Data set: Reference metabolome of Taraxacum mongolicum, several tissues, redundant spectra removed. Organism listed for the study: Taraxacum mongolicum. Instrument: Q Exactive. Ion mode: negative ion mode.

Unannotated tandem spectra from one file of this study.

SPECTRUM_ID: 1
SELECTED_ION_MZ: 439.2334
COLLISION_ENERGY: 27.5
            peak_mz  Relative intensity
---------------------------------------
             59.012                 100
             71.012                  24
             73.028                  22
             83.013                   7
             85.028                   5
             88.986                   4
             89.023                  10
             96.959                  24
            101.023                  22
            113.023                   9
            161.045                   4
            281.048                   4
            397.223                   6

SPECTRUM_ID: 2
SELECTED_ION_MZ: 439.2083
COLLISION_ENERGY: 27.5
            peak_mz  Relative intensity
---------------------------------------
             59.012                  25
             68.997                   6
             73.028                   5
             82.028                   9
             88.987                   4
             96.959                   3
            110.024                  18
            111.019                  93
            152.035                   5
            182.045                   7
            183.138                  14
            195.138                  13
            213.149                 100
            214.153                   6
            225.051                   4
            263.128                   3
            306.171                   6

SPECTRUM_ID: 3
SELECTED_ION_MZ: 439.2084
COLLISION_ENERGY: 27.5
            peak_mz  Relative intensity
---------------------------------------
             59.012                  25
            111.019                   3
            183.138                  12
            195.138                  10
            213.149                 100
            214.152                   6

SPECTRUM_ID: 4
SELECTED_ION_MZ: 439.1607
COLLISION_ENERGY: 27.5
            peak_mz  Relative intensity
---------------------------------------
             59.012                  43
             71.012                  41
             73.028                   7
             83.012                   3
             85.028                  11
             87.008                   8
             89.023                  33
             96.959                  16
            101.023                  28
            103.002                   4
            113.023                  17
            119.034                  12
            131.034                   6
            161.045                   7
            173.096                  18
            179.055                   5
            197.096                  57
            198.100                   4
            215.107                   6
            265.056                 100
            266.060                   5
            439.161                  29

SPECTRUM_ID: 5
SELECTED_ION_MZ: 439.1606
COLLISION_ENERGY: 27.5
            peak_mz  Relative intensity
---------------------------------------
             59.012                  16
             71.013                  11
             87.007                 100
             89.023                  12
             96.959                  12
            101.023                   6
            113.023                   4
            119.034                   5
            149.008                  10
            171.081                   6
            179.055                   3
            187.076                   4
            189.091                  23
            421.151                   3
            439.161                   9

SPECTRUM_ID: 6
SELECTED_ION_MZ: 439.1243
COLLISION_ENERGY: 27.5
            peak_mz  Relative intensity
---------------------------------------
             59.012                  27
             69.033                   3
             87.007                  24
             96.959                  14
             97.065                   4
            103.002                  16
            112.987                  25
            133.028                  17
            134.036                  68
            135.044                  17
            137.023                  13
            139.039                   5
            145.013                   5
            177.018                  34
            178.026                 100
            179.034                  16
            185.008                   3
            231.102                  10
            275.092                  41
            276.095                   3
            307.118                  25

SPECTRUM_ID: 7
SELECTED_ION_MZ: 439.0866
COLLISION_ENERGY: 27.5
            peak_mz  Relative intensity
---------------------------------------
             78.958                  56
             96.959                  19
             96.968                 100

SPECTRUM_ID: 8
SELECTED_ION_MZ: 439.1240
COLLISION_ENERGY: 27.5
            peak_mz  Relative intensity
---------------------------------------
             59.012                  25
             72.992                   3
             87.007                  21
             96.959                   4
            103.002                  16
            112.987                  26
            133.028                  17
            134.036                  56
            135.044                   8
            137.023                  11
            139.039                   5
            145.013                   3
            177.018                  33
            178.026                 100
            179.033                   9
            231.102                  10
            275.092                  38
            307.118                  21

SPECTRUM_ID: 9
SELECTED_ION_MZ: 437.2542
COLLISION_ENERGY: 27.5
            peak_mz  Relative intensity
---------------------------------------
             59.012                   4
             69.033                   4
             71.049                   5
             96.959                   3
            125.096                   4
            179.107                   7
            195.139                  12
            197.118                 100
            198.121                   5
            213.149                  14
            241.108                   7
            437.254                  94

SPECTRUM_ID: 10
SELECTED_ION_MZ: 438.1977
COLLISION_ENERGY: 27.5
            peak_mz  Relative intensity
---------------------------------------
             59.012                  21
             61.987                 100
             96.959                   8
            135.044                   4
            179.034                   4
            213.149                   5
            214.153                   7
            215.155                   4
            216.158                   3

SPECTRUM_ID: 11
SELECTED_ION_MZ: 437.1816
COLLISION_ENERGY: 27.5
            peak_mz  Relative intensity
---------------------------------------
             59.013                   4
             96.959                  70
            136.016                   3
            137.023                  16
            151.039                   4
            164.010                   6
            165.018                 100
            166.022                   4
            179.034                  61
            180.042                  69
            181.049                   7
            193.087                   4
            194.058                  13
            195.066                  85
            196.072                   9
            210.053                  14
            211.097                   9
            225.076                  61
            359.113                  26
            374.136                  13
            389.161                  77
            390.164                   7

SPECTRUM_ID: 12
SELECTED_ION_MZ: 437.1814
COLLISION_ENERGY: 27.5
            peak_mz  Relative intensity
---------------------------------------
             59.013                   6
             96.959                  40
            137.023                  15
            165.018                 100
            166.022                   3
            179.034                  16
            180.042                  53
            181.047                   3
            195.065                  76
            196.070                   4
            210.053                  12
            225.076                  64
            226.080                   4
            229.145                   5
            389.161                   4

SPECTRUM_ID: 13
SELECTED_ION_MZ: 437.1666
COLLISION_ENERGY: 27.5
            peak_mz  Relative intensity
---------------------------------------
             59.013                  75
             71.013                  62
             83.013                   6
             85.028                  12
             87.008                  34
             89.023                  70
             96.959                  64
            101.023                  37
            113.023                  33
            113.060                  51
            119.034                  23
            127.075                  22
            131.034                   5
            137.060                  20
            143.034                   8
            155.070                   9
            161.045                  12
            179.055                  28
            201.113                  16
            323.097                   7
            341.109                 100
            342.112                   5

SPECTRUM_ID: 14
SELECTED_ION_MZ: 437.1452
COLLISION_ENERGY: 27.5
            peak_mz  Relative intensity
---------------------------------------
             59.012                  12
             96.959                  11
            134.037                   4
            135.044                 100
            136.048                   5
            179.034                  98
            180.038                   4

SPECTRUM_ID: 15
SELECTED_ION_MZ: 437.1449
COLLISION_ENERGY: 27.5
            peak_mz  Relative intensity
---------------------------------------
             59.012                  26
             71.012                  15
             73.028                   8
             79.956                   8
             85.028                  21
             87.008                   7
             96.959                 100
             99.008                  11
            115.003                  26
            121.065                   8
            175.024                  20
            177.055                  46
            217.123                   8
            231.139                   9
            259.013                  10
            275.129                  21
            316.078                   8
            317.087                  23
            319.118                  67
            377.124                  44
            419.134                   8
            437.145                  18

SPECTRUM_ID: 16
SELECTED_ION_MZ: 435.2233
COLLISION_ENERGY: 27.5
            peak_mz  Relative intensity
---------------------------------------
             59.013                 100

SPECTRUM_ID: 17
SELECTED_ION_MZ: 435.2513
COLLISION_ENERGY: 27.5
            peak_mz  Relative intensity
---------------------------------------
             70.019                   4
             78.958                  50
             96.968                   5
            152.995                 100
            171.005                   3
            435.252                   7

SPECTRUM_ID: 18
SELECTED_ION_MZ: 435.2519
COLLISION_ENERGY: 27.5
            peak_mz  Relative intensity
---------------------------------------
             78.958                  55
             96.968                   6
            152.995                 100
            171.006                   4
            267.233                  11
            435.251                   8

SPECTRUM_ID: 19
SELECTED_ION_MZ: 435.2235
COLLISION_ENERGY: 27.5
            peak_mz  Relative intensity
---------------------------------------
             59.013                  54
            183.138                   9
            195.138                   8
            213.149                 100
            214.153                   6

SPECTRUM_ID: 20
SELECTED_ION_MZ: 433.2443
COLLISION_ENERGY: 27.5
            peak_mz  Relative intensity
---------------------------------------
             57.033                   5
             59.013                 100
             71.013                  79
             72.992                   5
             73.028                  16
             83.013                   7
             85.028                  27
             87.008                   5
             87.044                   6
             89.023                  51
             95.013                   6
             96.959                   7
             99.008                   6
            101.023                  53
            113.023                  32
            119.034                  25
            143.034                   7
            159.029                   5
            161.045                  29
            179.055                  12
            271.191                  11
            433.247                  43

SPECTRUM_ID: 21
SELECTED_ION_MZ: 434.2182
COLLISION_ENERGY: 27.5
            peak_mz  Relative intensity
---------------------------------------
             58.028                  15
             59.012                  29
             70.028                   5
             72.008                   7
            147.044                  34
            164.071                  99
            165.074                   5
            177.018                   9
            206.082                  38
            225.149                   4
            227.128                   5
            229.145                   3
            230.146                   3
            374.196                   8
            416.207                   8
            434.218                 100

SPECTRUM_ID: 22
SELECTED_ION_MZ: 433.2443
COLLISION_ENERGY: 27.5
            peak_mz  Relative intensity
---------------------------------------
             57.033                   5
             59.013                 100
             71.013                  79
             72.992                   5
             73.028                  16
             83.013                   7
             85.028                  27
             87.008                   5
             87.044                   6
             89.023                  51
             95.013                   6
             96.959                   7
             99.008                   6
            101.023                  53
            113.023                  32
            119.034                  25
            143.034                   7
            159.029                   5
            161.045                  29
            179.055                  12
            271.191                  11
            433.247                  43

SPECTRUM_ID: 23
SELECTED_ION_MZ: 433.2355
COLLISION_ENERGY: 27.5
            peak_mz  Relative intensity
---------------------------------------
             78.958                  72
             96.968                   6
            152.995                 100
            433.236                  11

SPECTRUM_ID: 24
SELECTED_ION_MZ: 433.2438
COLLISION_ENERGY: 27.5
            peak_mz  Relative intensity
---------------------------------------
             59.012                 100
             71.012                   4
             89.023                   4
            151.003                   5
            243.029                   4
            255.029                   9
            271.025                  18
            300.027                  28
            301.035                  28

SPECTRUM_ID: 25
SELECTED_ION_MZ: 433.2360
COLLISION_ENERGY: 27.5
            peak_mz  Relative intensity
---------------------------------------
             78.958                  53
             96.968                   6
            152.995                 100
            171.006                   3
            433.236                   5

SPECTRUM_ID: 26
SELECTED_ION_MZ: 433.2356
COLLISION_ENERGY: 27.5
            peak_mz  Relative intensity
---------------------------------------
             78.958                  46
             96.968                   7
            152.995                 100
            171.006                   4
            433.236                   4

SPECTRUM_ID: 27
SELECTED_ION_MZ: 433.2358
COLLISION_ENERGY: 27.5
            peak_mz  Relative intensity
---------------------------------------
             78.958                  54
             96.968                   7
            152.995                 100
            171.006                   4
            433.236                   6

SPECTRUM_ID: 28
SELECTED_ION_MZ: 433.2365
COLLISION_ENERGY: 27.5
            peak_mz  Relative intensity
---------------------------------------
             78.958                  59
             96.968                   5
            152.995                 100
            171.005                   3
            433.236                   8

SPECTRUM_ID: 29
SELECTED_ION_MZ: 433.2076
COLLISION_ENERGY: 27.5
            peak_mz  Relative intensity
---------------------------------------
             59.012                  74
             71.013                   5
             89.023                   4
            101.023                   3
            113.023                   6
            181.123                   9
            193.123                  11
            211.133                 100
            212.136                   4

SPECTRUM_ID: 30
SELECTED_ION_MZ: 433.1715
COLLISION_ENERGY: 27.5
            peak_mz  Relative intensity
---------------------------------------
             59.013                 100
            181.050                   4
            196.074                   4
            211.097                   6

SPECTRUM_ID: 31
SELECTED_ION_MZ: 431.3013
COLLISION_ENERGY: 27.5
            peak_mz  Relative intensity
---------------------------------------
             59.012                 100
             78.958                  18
             96.959                   3
            152.995                  28

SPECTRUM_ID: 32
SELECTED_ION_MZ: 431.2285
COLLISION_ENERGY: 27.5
            peak_mz  Relative intensity
---------------------------------------
             59.012                 100
             71.013                  31
             73.028                  33
             83.013                   8
             85.028                   5
             89.023                  11
             96.959                   7
            101.023                  30
            113.023                  14
            119.034                   5
            143.034                   4
            149.044                   3
            153.091                  10
            161.045                   7
            209.154                   9
            251.165                   4
            431.232                   5

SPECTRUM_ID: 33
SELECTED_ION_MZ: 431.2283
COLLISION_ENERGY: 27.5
            peak_mz  Relative intensity
---------------------------------------
             59.012                 100
             89.023                   4
             96.959                  12

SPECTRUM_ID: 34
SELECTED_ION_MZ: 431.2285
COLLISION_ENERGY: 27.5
            peak_mz  Relative intensity
---------------------------------------
             59.012                 100
             71.013                  31
             73.028                  33
             83.013                   8
             85.028                   5
             89.023                  11
             96.959                   7
            101.023                  30
            113.023                  14
            119.034                   5
            143.034                   4
            149.044                   3
            153.091                  10
            161.045                   7
            209.154                   9
            251.165                   4
            431.232                   5

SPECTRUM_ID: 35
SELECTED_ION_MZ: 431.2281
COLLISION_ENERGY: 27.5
            peak_mz  Relative intensity
---------------------------------------
             59.012                 100
             71.012                  10
             73.028                   3
             85.028                   4
             89.023                   3
             96.959                  10
            101.023                   9
            113.023                   3
            161.045                   7
            371.207                  16

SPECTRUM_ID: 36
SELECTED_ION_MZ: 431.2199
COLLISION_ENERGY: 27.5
            peak_mz  Relative intensity
---------------------------------------
             78.958                  49
             96.968                   6
            152.995                 100
            171.005                   4
            431.219                   5

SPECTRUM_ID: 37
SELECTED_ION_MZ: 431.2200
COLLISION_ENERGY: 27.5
            peak_mz  Relative intensity
---------------------------------------
             78.958                  51
             96.968                   6
            152.995                 100
            171.006                   4
            431.220                   6

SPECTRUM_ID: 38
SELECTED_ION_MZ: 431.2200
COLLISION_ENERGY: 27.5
            peak_mz  Relative intensity
---------------------------------------
             78.958                  50
             96.968                   7
            152.995                 100
            171.006                   4
            431.220                   5

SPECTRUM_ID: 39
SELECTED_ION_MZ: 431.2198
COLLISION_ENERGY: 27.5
            peak_mz  Relative intensity
---------------------------------------
             78.958                  70
             96.968                   6
            152.995                 100
            171.006                   3
            431.220                   9

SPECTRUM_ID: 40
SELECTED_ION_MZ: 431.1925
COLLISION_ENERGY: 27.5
            peak_mz  Relative intensity
---------------------------------------
             59.013                  25
             71.013                   8
             73.028                  10
             96.959                   9
            101.023                   7
            111.081                   3
            165.128                  36
            183.138                  71
            184.142                   4
            207.138                   4
            209.118                   4
            227.128                 100
            228.132                   6
            251.129                  11

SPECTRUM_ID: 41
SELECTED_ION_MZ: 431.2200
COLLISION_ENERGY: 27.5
            peak_mz  Relative intensity
---------------------------------------
             78.958                  57
             96.968                   6
            152.995                 100
            171.006                   4
            431.220                   5

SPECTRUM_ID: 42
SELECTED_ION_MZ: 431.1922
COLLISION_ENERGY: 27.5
            peak_mz  Relative intensity
---------------------------------------
             59.013                 100
             71.013                  21
             73.028                  96
             83.013                   5
             85.028                   7
             89.023                  10
             96.959                   6
            101.023                  19
            113.023                  13
            119.034                   4
            135.081                   5
            161.045                   4
            209.118                   4
            371.170                   3
            389.181                   7
            431.192                  76

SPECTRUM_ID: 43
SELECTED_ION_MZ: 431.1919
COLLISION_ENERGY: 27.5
            peak_mz  Relative intensity
---------------------------------------
             59.013                  58
             71.013                  16
             73.028                 100
             83.013                   4
             85.028                   5
             89.023                   8
             96.959                   4
            101.023                  13
            113.023                   7
            135.081                   7
            161.045                   3
            431.192                  32

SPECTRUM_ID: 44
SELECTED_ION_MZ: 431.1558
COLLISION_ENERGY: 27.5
            peak_mz  Relative intensity
---------------------------------------
             59.013                 100
             96.959                   5
            179.034                   5
            194.058                   7
            209.081                  18

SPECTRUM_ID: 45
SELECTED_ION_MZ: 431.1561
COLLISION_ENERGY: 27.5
            peak_mz  Relative intensity
---------------------------------------
             59.013                  42
             71.013                   8
             89.023                   3
             96.959                  12
            101.023                   5
            108.021                   4
            113.024                   2
            119.049                   4
            121.029                   2
            123.044                   5
            124.016                   3
            135.044                  17
            136.052                  11
            151.039                   6
            151.075                   9
            195.066                  72
            196.069                   4
            269.103                   3
            431.156                 100

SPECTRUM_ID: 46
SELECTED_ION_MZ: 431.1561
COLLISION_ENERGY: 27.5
            peak_mz  Relative intensity
---------------------------------------
             59.013                  42
             71.013                   8
             89.023                   3
             96.959                  12
            101.023                   5
            108.021                   4
            113.024                   2
            119.049                   4
            121.029                   2
            123.044                   5
            124.016                   3
            135.044                  17
            136.052                  11
            151.039                   6
            151.075                   9
            195.066                  72
            196.069                   4
            269.103                   3
            431.156                 100

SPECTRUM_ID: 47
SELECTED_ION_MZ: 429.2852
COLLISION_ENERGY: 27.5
            peak_mz  Relative intensity
---------------------------------------
             59.012                 100
             96.959                   9

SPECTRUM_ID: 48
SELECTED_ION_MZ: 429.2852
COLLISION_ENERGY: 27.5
            peak_mz  Relative intensity
---------------------------------------
             59.012                 100
             78.958                  23
             96.959                   5
            152.995                  42
            295.227                  14

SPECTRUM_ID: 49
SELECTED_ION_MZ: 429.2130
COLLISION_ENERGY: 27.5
            peak_mz  Relative intensity
---------------------------------------
             59.013                 100
             71.013                   5
             89.023                   8
             96.959                   8
            101.023                   3
            119.034                   3

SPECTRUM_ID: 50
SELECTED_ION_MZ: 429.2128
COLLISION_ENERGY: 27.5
            peak_mz  Relative intensity
---------------------------------------
             59.013                 100
             71.013                   6
             89.023                   8
             96.959                  13
            101.023                   3
            119.034                   3

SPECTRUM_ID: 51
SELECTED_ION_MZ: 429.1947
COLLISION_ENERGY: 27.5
            peak_mz  Relative intensity
---------------------------------------
             99.925                   5
            115.920                 100
            116.920                   4
            116.927                   6
            172.954                   5
            429.194                   4

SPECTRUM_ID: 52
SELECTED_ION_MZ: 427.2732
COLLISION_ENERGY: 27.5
            peak_mz  Relative intensity
---------------------------------------
             59.012                 100
             61.890                   8
             75.007                  10
             89.023                  13
             91.039                  19
             96.959                  17
            213.149                  12
            220.147                   9
            221.154                  89
            222.159                  12
            290.970                  16
            423.125                   9

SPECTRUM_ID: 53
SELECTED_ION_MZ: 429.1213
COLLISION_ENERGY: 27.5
            peak_mz  Relative intensity
---------------------------------------
             59.013                 100
             96.959                  26
            195.138                  21
            213.149                   6
            327.090                  11
            385.132                   6
            429.121                  46

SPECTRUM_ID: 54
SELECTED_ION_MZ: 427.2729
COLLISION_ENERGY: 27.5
            peak_mz  Relative intensity
---------------------------------------
             59.013                 100
             61.917                  13
             71.012                  18
             92.927                  20
             96.959                  57
            186.856                  35
            186.955                  17
            219.831                  16
            231.160                  48
            310.029                  16
            311.223                  29
            344.844                  17
            344.948                  15
            349.319                  14

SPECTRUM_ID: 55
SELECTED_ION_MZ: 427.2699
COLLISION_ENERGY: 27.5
            peak_mz  Relative intensity
---------------------------------------
             59.013                 100
            213.149                   4
            235.169                   4
            275.201                   7
            293.212                   4

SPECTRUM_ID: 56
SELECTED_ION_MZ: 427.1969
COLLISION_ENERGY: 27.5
            peak_mz  Relative intensity
---------------------------------------
             59.012                 100
             71.012                  14
             73.028                   9
             85.028                   4
             89.023                   3
            101.023                   8
            113.023                   4
            163.112                  11
            181.123                  21
            187.112                   3
            189.128                   4
            190.099                   6
            205.123                   7

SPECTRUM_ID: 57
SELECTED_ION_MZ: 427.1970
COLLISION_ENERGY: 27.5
            peak_mz  Relative intensity
---------------------------------------
             59.013                 100
             71.013                  14
             73.028                   9
             83.012                   3
             85.028                   4
             89.023                   4
            101.023                   9
            113.023                   5
            163.112                  10
            181.123                  23
            187.112                   3
            189.128                   4
            190.099                   5
            205.123                   6

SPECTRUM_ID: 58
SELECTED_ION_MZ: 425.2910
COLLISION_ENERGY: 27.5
            peak_mz  Relative intensity
---------------------------------------
             59.013                   7
             83.049                   1
             90.932                   2
             92.927                   2
            103.919                   2
            134.037                   1
            183.138                  12
            193.122                   1
            195.138                  24
            196.143                   2
            211.133                  35
            212.137                   2
            213.149                  11
            229.143                   1
            315.268                   4
            359.258                   3
            365.140                   4
            377.270                   3
            395.281                   1
            397.133                   3
            425.291                 100

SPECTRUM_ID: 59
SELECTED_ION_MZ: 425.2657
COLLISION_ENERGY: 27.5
            peak_mz  Relative intensity
---------------------------------------
             71.049                  10
            130.086                  17
            186.149                   7
            230.139                 100
            231.143                   5

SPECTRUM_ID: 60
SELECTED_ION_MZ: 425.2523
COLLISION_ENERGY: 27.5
            peak_mz  Relative intensity
---------------------------------------
             59.013                  15
             95.049                   5
             99.080                  11
            171.102                  19
            193.084                  18
            193.123                  19
            211.134                   4
            215.105                   7
            225.149                  25
            232.108                   4
            233.116                   5
            243.161                   8
            264.098                  26
            279.122                   5
            293.213                   4
            309.132                   6
            333.193                   3
            343.249                 100
            344.253                  10
            365.219                  15
            425.251                  10
